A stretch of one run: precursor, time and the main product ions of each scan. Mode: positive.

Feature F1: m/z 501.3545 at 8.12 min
**main peaks, > 15 %** 501.352
**other peaks, ≤ 15 %** 99.024; 109.099; 110.070; 138.059; 145.100; 147.090; 149.094; 166.054; 184.071; 196.952; 244.055; 266.206; 277.081; 337.196; 378.158; 415.321; 416.339; 418.289; 469.352; 481.341; 482.277; 498.355; 499.303; 499.374

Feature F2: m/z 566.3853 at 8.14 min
**main peaks, > 15 %** 165.090
**other peaks, ≤ 15 %** 137.093; 151.076; 166.092; 177.088; 205.121; 358.281; 426.344; 427.354; 428.357

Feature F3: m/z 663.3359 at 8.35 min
**main peaks, > 15 %** 349.233; 663.334
**other peaks, ≤ 15 %** 121.064; 161.081; 180.097; 185.121; 209.074; 277.216; 317.211; 320.248; 335.252; 337.099; 337.172; 337.204; 350.237; 351.188; 351.240; 355.181; 367.126; 367.189; 367.219; 369.149; 372.117; 410.354; 494.496; 543.397; 622.050

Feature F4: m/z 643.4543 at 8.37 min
**main peaks, > 15 %** 317.206; 318.209
**other peaks, ≤ 15 %** 319.223; 320.255; 349.233; 350.240; 367.153; 561.385

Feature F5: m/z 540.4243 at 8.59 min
**main peaks, > 15 %** 283.259; 340.317; 341.320
**other peaks, ≤ 15 %** 81.071; 102.091; 123.116; 284.263; 300.284; 342.328; 366.334; 540.422

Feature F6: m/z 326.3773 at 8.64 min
**main peaks, > 15 %** 186.220; 326.375
**other peaks, ≤ 15 %** 184.203; 187.225; 189.050

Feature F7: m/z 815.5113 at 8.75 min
**main peaks, > 15 %** 815.506
**other peaks, ≤ 15 %** 133.086; 184.071; 240.099; 249.206; 319.180; 353.195; 477.290; 483.349; 490.321; 491.326; 517.284; 518.299; 525.359; 622.024

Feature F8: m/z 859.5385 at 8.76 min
**main peaks, > 15 %** 859.532
**other peaks, ≤ 15 %** 104.107; 149.095; 184.071; 185.072; 186.077; 293.202; 294.102; 329.055; 353.195; 354.202; 361.235; 361.271; 361.667; 413.300; 433.170; 438.205; 442.175; 450.335; 463.296; 481.255; 491.231; 495.249; 500.175; 523.322; 524.316; 524.362; 533.276; 546.343; 857.508

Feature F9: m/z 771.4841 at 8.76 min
**main peaks, > 15 %** 771.480
**other peaks, ≤ 15 %** 104.104; 133.087; 147.084; 149.097; 181.095; 191.184; 231.049; 269.078; 271.126; 279.225; 292.239; 299.235; 303.211; 319.211; 337.274; 351.249; 359.165; 361.270; 371.255; 420.309; 431.191; 431.315; 433.253; 437.188; 443.323; 450.773; 450.801; 472.358; 473.292; 506.356; 656.411; 685.376; 769.497

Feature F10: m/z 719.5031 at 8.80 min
**main peaks, > 15 %** 351.247; 391.242; 392.245
**other peaks, ≤ 15 %** 331.218; 352.250; 353.262; 393.250

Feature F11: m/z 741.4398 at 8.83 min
**main peaks, > 15 %** 741.436
**other peaks, ≤ 15 %** 121.101; 137.058; 149.135; 177.007; 181.116; 189.167; 195.131; 209.073; 217.191; 304.149; 320.230; 339.186; 346.196; 351.180; 351.248; 353.159; 359.286; 365.233; 367.213; 369.158; 375.180; 375.242; 376.253; 391.244; 392.244; 401.211; 411.238; 413.226; 415.202; 433.262; 455.314; 683.426; 684.433; 707.521; 708.438

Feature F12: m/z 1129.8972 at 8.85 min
**main peaks, > 15 %** 359.291; 360.294
**other peaks, ≤ 15 %** 149.131; 163.147; 169.121; 177.162; 191.177; 195.136; 209.152; 223.167; 245.224; 249.183; 263.199; 323.271; 341.281; 342.284; 361.298

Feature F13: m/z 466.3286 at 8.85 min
**main peaks, > 15 %** 294.312; 295.315; 312.324
**other peaks, ≤ 15 %** 155.010; 313.328; 392.292; 448.313; 463.299; 464.304; 466.325

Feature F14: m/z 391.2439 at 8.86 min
**main peaks, > 15 %** 391.240
**other peaks, ≤ 15 %** 98.972; 121.097; 135.114; 146.973; 149.092; 151.073; 167.069; 191.108; 223.072; 225.037; 226.041; 227.025; 253.108; 268.000; 280.187; 299.064; 331.218; 332.229; 358.272; 363.223; 367.216

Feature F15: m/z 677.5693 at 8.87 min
**main peaks, > 15 %** 153.126; 247.239; 265.250; 266.254; 283.260; 351.247
**other peaks, ≤ 15 %** 95.085; 111.115; 121.100; 123.116; 125.094; 135.115; 139.110; 143.105; 149.130; 151.146; 157.121; 163.146; 165.162; 167.142; 171.136; 177.162; 181.157; 185.151; 191.178; 195.173; 199.167; 205.194; 209.188; 213.183; 223.204; 227.198; 241.212; 248.245; 284.262; 352.252

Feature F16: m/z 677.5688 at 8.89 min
**main peaks, > 15 %** 247.240; 265.250; 283.261; 351.247
**other peaks, ≤ 15 %** 121.099; 125.094; 135.115; 139.110; 143.105; 149.130; 153.126; 157.121; 163.147; 167.141; 171.136; 177.162; 181.157; 185.152; 191.178; 195.173; 199.167; 209.188; 213.183; 227.199; 248.244; 266.254; 284.264; 352.250

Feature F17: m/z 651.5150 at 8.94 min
**main peaks, > 15 %** 351.247; 352.251
**other peaks, ≤ 15 %** 323.252; 324.256; 336.174; 337.268; 353.253

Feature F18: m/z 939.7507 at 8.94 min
**main peaks, > 15 %** 339.217; 357.228; 639.481; 640.484
**other peaks, ≤ 15 %** 340.222; 358.231; 375.238; 641.488

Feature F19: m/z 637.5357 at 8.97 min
**main peaks, > 15 %** 323.252; 337.268; 338.272
**other peaks, ≤ 15 %** 321.206; 324.257; 339.218; 339.275; 357.228

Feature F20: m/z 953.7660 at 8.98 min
**main peaks, > 15 %** 339.217; 357.229; 375.238; 639.481; 640.484; 653.498; 654.501
**other peaks, ≤ 15 %** 336.171; 337.174; 340.222; 354.184; 358.232; 359.234; 376.246; 541.319; 618.423; 619.429; 641.488; 655.458; 655.505

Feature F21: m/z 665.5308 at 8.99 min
**main peaks, > 15 %** 337.267; 351.248; 352.251
**other peaks, ≤ 15 %** 338.273; 339.215; 345.173; 347.172; 349.172; 353.254; 355.194; 357.230; 363.189; 365.179; 369.203; 370.171; 494.490

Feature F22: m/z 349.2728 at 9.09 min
**main peaks, > 15 %** 179.141
**other peaks, ≤ 15 %** 109.064; 123.079; 135.077; 180.143; 193.154

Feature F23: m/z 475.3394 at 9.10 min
**main peaks, > 15 %** 164.082; 165.089; 196.059; 205.120; 440.321; 458.336
**other peaks, ≤ 15 %** 95.084; 109.101; 121.067; 133.102; 135.078; 137.095; 143.086; 149.093; 149.132; 151.111; 153.042; 159.116; 163.142; 166.092; 175.117; 177.089; 178.049; 179.110; 191.099; 203.106; 205.090; 206.122; 217.120; 397.266; 439.322; 441.323; 458.296; 459.344

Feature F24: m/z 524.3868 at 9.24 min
**main peaks, > 15 %** 98.975; 104.109; 167.105; 184.070; 188.112; 197.118; 222.057; 223.060; 315.198; 333.206; 334.214; 356.241; 375.218
**other peaks, ≤ 15 %** 95.088; 109.096; 113.059; 116.982; 149.134; 155.009; 155.110; 159.097; 187.027; 206.125; 207.047; 209.071; 223.094; 332.163; 341.301; 351.137; 356.741; 394.200; 468.326; 505.347; 507.328; 521.314; 522.358

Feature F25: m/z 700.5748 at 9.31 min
**main peaks, > 15 %** 360.278; 360.780; 363.286
**other peaks, ≤ 15 %** 190.129; 199.135; 359.255; 361.281; 364.290

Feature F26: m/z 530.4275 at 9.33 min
**main peaks, > 15 %** 181.124; 190.129; 199.135; 321.211; 360.278; 360.780
**other peaks, ≤ 15 %** 95.086; 98.976; 109.101; 160.120; 169.124; 178.130; 182.125; 191.134; 303.200; 322.213; 325.206; 339.217; 351.275; 361.240; 361.280; 377.230; 379.249; 380.254; 497.422

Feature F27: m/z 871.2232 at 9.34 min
**main peaks, > 15 %** 360.278; 360.780
**other peaks, ≤ 15 %** 190.129; 199.134; 361.281; 361.784; 362.275; 530.427; 530.929; 531.429

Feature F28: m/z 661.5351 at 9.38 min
**main peaks, > 15 %** 321.239; 322.243; 363.287
**other peaks, ≤ 15 %** 323.244; 355.215; 364.290; 379.182

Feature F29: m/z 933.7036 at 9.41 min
**main peaks, > 15 %** 355.214; 635.454; 636.458
**other peaks, ≤ 15 %** 337.204; 356.218; 373.224; 637.461

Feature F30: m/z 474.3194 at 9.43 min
**main peaks, > 15 %** 160.039; 178.049; 196.060
**other peaks, ≤ 15 %** 132.043; 134.060; 135.030; 153.042; 161.043; 179.052; 197.063; 355.215

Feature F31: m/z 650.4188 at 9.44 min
**main peaks, > 15 %** 321.238; 350.153; 353.175; 371.188; 372.190; 373.186
**other peaks, ≤ 15 %** 189.005; 215.058; 255.069; 271.086; 273.077; 284.096; 285.081; 289.093; 295.100; 297.101; 299.117; 309.109; 313.107; 323.132; 330.131; 332.144; 334.157; 338.153; 351.161; 352.171; 354.177; 355.177; 355.216; 366.153; 369.189; 370.192; 384.155; 494.267; 565.322; 650.424

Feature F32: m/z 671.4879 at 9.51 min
**main peaks, > 15 %** 321.240; 373.234; 374.237
**other peaks, ≤ 15 %** 125.021; 322.243; 375.239

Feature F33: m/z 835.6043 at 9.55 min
**main peaks, > 15 %** 485.359; 486.362
**other peaks, ≤ 15 %** 321.277; 373.234; 374.239; 484.352; 487.366

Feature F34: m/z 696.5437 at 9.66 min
**main peaks, > 15 %** 189.121; 198.127; 358.262; 358.764; 361.270
**other peaks, ≤ 15 %** 359.266; 359.767; 360.260; 362.273; 377.235

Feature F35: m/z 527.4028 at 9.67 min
**main peaks, > 15 %** 98.974; 189.121; 198.127; 358.262; 358.765; 377.236
**other peaks, ≤ 15 %** 95.083; 109.100; 116.986; 168.118; 190.124; 191.121; 210.136; 321.278; 335.223; 359.226; 359.266; 378.240

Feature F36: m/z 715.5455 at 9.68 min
**main peaks, > 15 %** 361.270; 377.265; 378.269
**other peaks, ≤ 15 %** 321.278; 362.274; 379.272; 395.209

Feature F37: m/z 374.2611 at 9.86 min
**main peaks, > 15 %** 131.001; 319.195; 337.204; 338.206
**other peaks, ≤ 15 %** 81.071; 93.068; 95.085; 98.975; 105.071; 107.086; 109.102; 113.059; 119.085; 123.117; 131.999; 134.996; 147.121; 149.011; 149.093; 149.133; 161.129; 167.021; 175.149; 197.122; 223.045; 263.238; 320.197; 321.196; 339.215; 341.195; 360.222

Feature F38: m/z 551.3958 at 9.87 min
**main peaks, > 15 %** 131.002; 149.011; 197.118; 263.237; 319.193; 337.205; 338.207; 374.257
**other peaks, ≤ 15 %** 95.083; 105.070; 107.085; 109.102; 121.100; 122.103; 123.114; 133.100; 135.117; 149.132; 161.132; 163.147; 167.021; 175.148; 177.057; 223.044; 243.142; 245.225; 264.237; 320.198; 321.201; 337.273; 360.215; 369.338; 374.754; 375.258; 393.229; 394.233

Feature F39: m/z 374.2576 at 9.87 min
**main peaks, > 15 %** 131.001; 149.011; 319.194; 337.205; 338.205
**other peaks, ≤ 15 %** 91.056; 93.070; 95.088; 105.069; 107.083; 109.102; 123.117; 133.099; 135.117; 147.117; 161.131; 163.148; 167.023; 175.149; 197.120; 223.048; 263.236; 320.198; 321.205; 323.181; 339.206; 341.190; 355.216; 360.225

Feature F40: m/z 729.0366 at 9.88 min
**main peaks, > 15 %** 197.119; 374.258; 374.759; 377.266
**other peaks, ≤ 15 %** 131.002; 149.011; 206.123; 243.142; 263.236; 319.194; 337.204; 337.272; 338.208; 375.259; 375.762; 378.269; 393.232

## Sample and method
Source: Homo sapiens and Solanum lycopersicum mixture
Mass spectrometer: maXis
Extract: 70/30 methanol/water, SPE Oasis HLB
Serum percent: 0
Material: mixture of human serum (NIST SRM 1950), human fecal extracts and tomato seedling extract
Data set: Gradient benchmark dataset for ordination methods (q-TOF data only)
